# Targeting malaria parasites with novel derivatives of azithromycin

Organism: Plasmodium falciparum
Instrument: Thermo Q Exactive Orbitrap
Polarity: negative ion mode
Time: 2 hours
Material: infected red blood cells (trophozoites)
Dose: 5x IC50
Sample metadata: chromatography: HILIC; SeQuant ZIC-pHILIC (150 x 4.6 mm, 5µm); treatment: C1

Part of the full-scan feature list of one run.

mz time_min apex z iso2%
406.034 10.52 3.0e5 - -
487.306 10.52 2.9e5 - -
166.958 10.57 4.2e6 1 -
455.931 10.57 4.6e5 - -
259.130 10.57 3.0e5 - -
188.940 10.63 1.4e7 - -
122.968 10.65 9.6e6 - -
440.888 10.76 3.0e5 - -
228.932 10.77 1.1e7 - -
294.904 10.77 5.7e6 - -
506.833 10.77 1.3e6 1 -
268.925 10.77 6.7e5 - -
334.897 10.79 4.2e6 - -
440.861 10.79 1.3e6 - -
140.978 10.81 4.1e6 - -
312.915 10.81 2.5e6 - -
130.087 10.81 6.1e5 - -
206.950 10.87 6.7e6 - -
272.922 10.87 1.2e6 - -
100.986 10.88 8.7e6 - -
378.886 10.88 6.7e5 - -
400.868 10.92 5.0e6 - -
382.174 10.92 3.2e5 1 -
144.976 10.93 5.4e6 - -
718.761 10.98 6.0e5 - -
908.708 10.98 2.6e5 - -
401.871 11.00 2.9e5 1 -
665.779 11.03 4.4e5 1 -
559.815 11.06 4.0e5 - -
484.851 11.11 7.0e5 - -
771.743 11.14 2.7e5 - -
632.795 11.14 2.7e5 - -
791.742 11.17 2.5e5 - -
148.044 11.19 4.4e5 - -
206.047 11.28 2.3e5 - -
100.986 11.30 8.0e6 - -
824.726 11.30 1.2e6 - -
738.759 11.31 3.5e5 - -
185.093 11.38 8.0e5 1 -
215.104 11.49 2.4e5 - -
685.777 11.51 3.9e5 - -
1014.672 11.51 2.5e5 - -
100.986 11.54 7.3e6 - -
347.886 11.54 1.9e6 1 -
367.882 11.54 1.5e6 - -
930.691 11.54 7.0e5 1 -
100.986 11.65 6.7e6 - -
579.812 11.70 3.7e5 - -
1036.655 11.70 2.7e5 - -
116.072 12.10 4.0e5 - -
205.083 12.18 2.7e5 - -
389.877 12.25 2.6e5 - -
100.986 12.30 4.3e6 - -
100.986 12.50 3.7e6 - -
166.055 12.63 1.4e6 - -
232.094 12.75 2.6e5 - -
180.067 12.80 7.1e5 - -
100.986 13.19 1.7e6 - -
244.167 13.32 8.8e5 1 -
228.099 13.33 5.2e5 1 -
191.068 13.33 3.0e5 1 -
346.056 13.46 1.0e6 - -
96.970 13.50 3.9e5 - -
724.077 13.56 4.7e5 1 -
562.036 13.56 3.4e5 - -
165.020 13.58 2.3e6 1 -
662.103 13.59 8.4e6 1 7
684.085 13.59 7.7e5 1 7
246.898 13.59 2.6e5 - -
540.053 13.61 1.5e6 1 5
180.926 13.61 4.1e5 - -
198.893 13.67 2.7e5 - -
698.080 13.69 7.5e5 1 36
720.062 13.69 6.0e5 1 34
94.925 13.69 2.9e5 - -
488.309 13.74 2.5e6 - -
490.307 13.74 9.4e5 1 -
134.895 13.74 5.3e5 - -
181.072 13.74 3.8e5 1 -
250.835 13.74 2.7e5 - -
217.049 13.77 3.6e6 1 36
212.840 13.80 2.7e5 - -
231.099 13.82 9.3e5 1 5
218.078 13.82 4.3e5 1 -
326.760 13.82 2.7e5 - -
92.928 13.83 1.6e6 - -
210.843 13.85 5.3e5 - -
266.804 13.87 5.0e5 - -
245.089 13.87 4.5e5 1 -
208.846 13.87 3.9e5 - -
328.757 13.87 2.5e5 - -
96.922 13.87 2.5e5 - -
270.798 13.88 6.0e5 - -
154.881 13.88 2.5e5 - -
92.928 13.90 1.8e6 - -
94.925 13.90 1.4e6 - -
268.801 13.90 8.2e5 - -
152.884 13.90 6.8e5 - -
150.887 13.90 6.5e5 - -
96.922 13.92 2.6e5 - -
248.054 13.92 2.4e5 - -
373.210 13.96 2.6e5 1 -
246.058 13.98 5.4e5 1 -
144.870 14.00 2.6e5 - -
92.928 14.01 1.7e6 - -
146.867 14.01 2.6e5 - -
96.970 14.08 1.3e7 1 42
92.928 14.08 1.8e6 - -
245.078 14.08 4.6e5 1 -
249.055 14.09 4.3e5 1 -
166.028 14.13 2.4e5 - -
272.089 14.14 3.9e5 - -
306.077 14.16 1.7e7 1 3
195.051 14.16 2.3e6 1 2
215.033 14.17 6.0e6 1 34
164.036 14.17 3.6e5 - -
275.089 14.19 2.7e5 - -
261.138 14.21 3.0e6 1 34
92.928 14.21 8.3e5 - -
329.153 14.21 2.6e5 1 40
167.837 14.21 2.5e5 - -
713.475 14.22 3.2e6 1 44
328.059 14.22 1.6e6 1 4
386.018 14.22 9.6e5 1 40
364.036 14.22 4.7e5 1 45
443.976 14.22 4.1e5 1 75
169.834 14.24 3.2e5 - -
487.306 14.25 9.1e6 - -
489.304 14.25 3.2e6 - -
197.808 14.27 5.6e5 - -
195.811 14.27 4.2e5 - -
199.805 14.27 3.0e5 - -
180.926 14.35 2.7e5 - -
118.051 14.38 4.6e5 1 -
244.060 14.42 5.1e5 1 -
122.968 14.42 3.3e5 - -
100.986 14.43 5.2e5 - -
228.932 14.43 4.3e5 - -
184.968 14.43 3.3e5 - -
188.940 14.45 5.1e5 - -
206.950 14.45 3.6e5 - -
222.915 14.45 2.6e5 - -
144.976 14.48 3.2e5 - -
154.062 14.50 5.9e5 1 2
531.256 14.50 5.9e5 1 99
273.993 14.53 4.9e5 - -
246.062 14.55 5.2e5 1 2
247.094 14.59 1.1e6 1 2
208.021 14.59 9.2e5 1 -
168.028 14.61 2.3e6 - -
128.035 14.63 1.3e6 1 -
315.082 14.64 2.0e6 1 2
102.056 14.64 3.1e5 1 -
202.004 14.64 2.4e5 1 -
146.046 14.66 2.3e7 1 1
337.064 14.66 1.1e6 1 3
598.383 14.66 1.1e6 1 9
359.045 14.66 6.7e5 - -
506.098 14.66 3.4e5 1 -
528.080 14.66 2.6e5 1 -
484.117 14.66 2.4e5 - -
165.020 14.67 3.5e6 1 -
824.551 14.67 3.7e5 - -
326.110 14.67 2.5e5 1 -
121.030 14.69 5.6e5 - -
314.098 14.75 3.9e5 1 -
336.080 14.77 2.7e5 - -
739.499 14.79 6.8e5 1 -
325.126 14.79 4.9e5 1 -
452.333 14.80 8.4e5 - -
677.497 14.80 6.3e5 1 11
145.062 14.82 6.2e6 1 1
167.044 14.82 1.0e6 1 -
207.037 14.82 4.3e5 1 -
229.044 14.82 2.6e5 - -
313.114 14.84 3.9e5 1 -
273.008 14.85 2.8e5 1 -
514.327 14.88 1.8e6 - -
225.161 14.90 3.3e6 1 1
300.082 14.90 3.4e5 1 -
154.012 14.98 1.5e6 1 -
194.005 14.98 6.4e5 1 -
309.032 14.98 4.0e5 - -
331.014 14.98 3.5e5 - -
259.977 14.98 3.5e5 1 -
810.536 14.98 2.9e5 1 15
132.030 15.00 1.7e7 1 1
287.050 15.00 1.4e6 1 2
584.367 15.00 1.2e6 1 8
487.101 15.00 3.3e5 1 -
115.004 15.00 2.7e5 - -
88.040 15.00 2.7e5 - -
171.007 15.05 7.2e5 1 -
334.034 15.13 2.7e5 1 -
243.099 15.14 1.2e6 1 2
131.046 15.18 3.6e6 1 1
153.028 15.19 5.8e5 - -
113.036 15.19 2.8e5 - -
193.021 15.19 2.8e5 - -
285.082 15.19 2.3e5 1 -
